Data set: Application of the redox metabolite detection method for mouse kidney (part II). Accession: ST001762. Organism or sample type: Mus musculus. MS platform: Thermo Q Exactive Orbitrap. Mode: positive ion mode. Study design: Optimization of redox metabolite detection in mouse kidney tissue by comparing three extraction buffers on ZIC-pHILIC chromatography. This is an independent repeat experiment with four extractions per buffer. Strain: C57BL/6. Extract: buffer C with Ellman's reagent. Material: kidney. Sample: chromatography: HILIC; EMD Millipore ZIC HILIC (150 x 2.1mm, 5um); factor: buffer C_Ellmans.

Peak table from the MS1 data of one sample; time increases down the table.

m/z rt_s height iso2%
431.166 627 4.7e5 -
348.142 627 2.4e5 -
262.149 627 1.8e5 -
309.166 627 1.8e5 -
352.114 627 1.7e5 -
232.043 627 1.3e5 -
394.113 627 1.1e5 -
257.124 627 1.1e5 -
362.156 627 1.1e5 -
319.186 627 1.0e5 -
139.018 627 9.5e4 -
298.176 627 9.3e4 -
241.985 627 9.1e4 -
372.213 627 8.2e4 -
234.108 627 7.7e4 -
414.161 627 6.7e4 -
141.051 627 6.3e4 -
160.120 627 6.2e4 -
293.084 627 5.7e4 -
226.098 627 4.8e4 -
232.140 629 5.3e5 -
512.056 629 3.4e5 -
349.135 629 3.3e5 -
185.990 629 2.9e5 -
284.121 629 2.5e5 -
390.064 629 1.4e5 -
631.093 629 1.1e5 -
292.114 629 1.1e5 -
353.207 629 9.4e4 -
132.102 629 7.8e4 -
475.095 629 7.6e4 -
284.160 629 7.6e4 -
230.042 629 6.8e4 -
196.133 629 6.3e4 -
374.062 629 5.7e4 -
234.185 629 5.2e4 -
205.022 629 4.9e4 -
284.080 631 5.4e5 -
246.108 631 4.0e5 -
220.004 631 3.4e5 -
261.155 631 2.9e5 -
286.176 631 2.6e5 -
278.098 631 2.3e5 -
221.077 631 1.8e5 -
343.012 631 1.7e5 -
250.056 631 1.1e5 -
667.124 631 7.1e4 -
294.227 631 6.6e4 -
394.028 631 5.5e4 -
252.997 631 5.1e4 -
153.091 631 5.0e4 -
424.065 633 5.6e5 -
446.047 633 4.0e5 -
283.967 633 3.4e5 -
300.038 633 1.9e5 -
444.961 633 1.7e5 -
350.072 633 1.7e5 -
321.952 633 1.6e5 -
368.082 633 1.3e5 -
314.123 633 1.2e5 -
545.987 633 1.1e5 -
179.982 633 1.1e5 -
424.986 633 1.0e5 -
332.061 633 1.0e5 -
500.969 633 9.5e4 -
372.046 633 9.2e4 -
468.030 633 8.9e4 -
274.122 633 8.6e4 -
375.927 633 8.4e4 -
565.084 633 8.2e4 -
504.172 633 8.2e4 -
522.965 633 7.5e4 -
516.947 633 6.8e4 -
416.374 633 6.1e4 -
684.203 633 6.0e4 -
569.056 633 5.8e4 -
261.242 633 5.7e4 -
380.242 633 5.5e4 -
213.016 633 5.2e4 -
403.926 633 5.2e4 -
271.105 636 2.0e5 -
422.979 636 2.0e5 -
384.150 636 1.8e5 -
120.966 636 1.7e5 -
473.904 636 1.3e5 -
248.087 636 1.1e5 -
465.079 636 1.1e5 -
524.926 636 8.2e4 -
136.931 636 8.1e4 -
567.969 636 6.0e4 -
215.158 636 5.7e4 -
263.124 638 2.0e5 -
299.970 638 1.9e5 -
457.927 638 1.2e5 -
402.056 638 1.2e5 -
325.160 638 1.1e5 -
381.944 638 1.0e5 -
177.958 638 9.7e4 -
322.113 638 8.2e4 -
179.991 638 7.4e4 -
